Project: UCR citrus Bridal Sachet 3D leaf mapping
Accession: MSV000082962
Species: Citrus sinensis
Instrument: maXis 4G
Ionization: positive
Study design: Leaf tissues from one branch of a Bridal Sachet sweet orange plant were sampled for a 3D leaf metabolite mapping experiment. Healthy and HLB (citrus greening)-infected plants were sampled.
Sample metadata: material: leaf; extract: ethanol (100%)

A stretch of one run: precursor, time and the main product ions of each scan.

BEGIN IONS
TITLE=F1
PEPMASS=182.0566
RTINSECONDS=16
90.9451 91
100.9401 55
108.9526 58
109.0172 52
113.9610 68
125.9586 74
130.9617 103
140.9471 100
141.9589 223
159.9690 537
163.0931 91
169.8530 55
172.0217 81
177.9816 61
182.0556 999
END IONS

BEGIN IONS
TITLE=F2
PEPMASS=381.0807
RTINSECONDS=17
175.9905 66
189.0138 87
236.0705 87
272.0174 62
296.0576 132
306.9914 103
313.2089 140
361.9106 140
379.0142 78
381.0848 999
END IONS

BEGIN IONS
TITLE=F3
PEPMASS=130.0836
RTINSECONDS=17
82.0599 60
84.0768 463
88.9487 57
111.0033 70
111.9994 57
130.0824 999
END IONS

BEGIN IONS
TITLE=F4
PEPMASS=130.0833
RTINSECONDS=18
84.0768 475
114.0415 74
130.0840 999
END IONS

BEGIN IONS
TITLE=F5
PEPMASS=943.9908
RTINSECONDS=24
150.0949 159
215.0170 120
364.0560 115
378.9340 135
398.8172 125
492.8094 82
508.0068 101
514.8737 82
549.7657 149
563.8669 82
623.6901 115
678.0532 120
720.8770 110
759.1613 91
774.7908 86
796.6909 82
806.7073 154
943.9947 999
END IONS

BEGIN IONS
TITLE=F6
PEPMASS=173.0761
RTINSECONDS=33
84.9541 141
131.9944 52
143.9958 211
147.9635 115
149.9561 48
150.0096 115
157.0832 111
162.0013 89
166.9879 63
173.0776 999
END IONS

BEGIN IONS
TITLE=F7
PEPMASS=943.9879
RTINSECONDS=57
158.9604 88
437.5285 98
582.7444 83
594.7982 88
650.8878 171
666.8077 78
672.6310 122
713.6949 78
717.6821 108
750.9184 108
756.7062 157
773.2681 98
789.6548 103
815.1656 103
817.1299 98
819.0236 78
905.0885 98
943.9974 999
END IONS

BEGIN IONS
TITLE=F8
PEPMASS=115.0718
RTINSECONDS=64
79.0475 122
90.9402 229
97.0609 454
98.0625 103
115.0724 999
END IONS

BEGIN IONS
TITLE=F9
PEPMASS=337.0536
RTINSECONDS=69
105.0292 77
144.1116 93
149.0044 48
173.9911 60
222.9194 77
240.0259 153
297.8604 109
337.0574 999
END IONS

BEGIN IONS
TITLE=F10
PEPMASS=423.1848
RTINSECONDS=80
150.8935 82
167.1311 62
223.1164 65
302.9572 56
340.9429 44
423.1875 999
END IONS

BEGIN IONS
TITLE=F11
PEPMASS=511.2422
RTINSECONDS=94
170.9613 86
200.0955 78
261.9833 74
328.1998 62
349.1965 117
354.9095 117
354.9493 113
370.3875 82
371.3322 62
371.4208 62
403.8686 62
413.9149 93
419.1223 62
437.0869 74
450.5310 62
490.2344 74
500.0201 70
511.2361 999
END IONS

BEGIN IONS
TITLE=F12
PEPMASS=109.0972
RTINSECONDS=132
85.0003 54
86.9979 113
96.0049 294
109.0959 999
END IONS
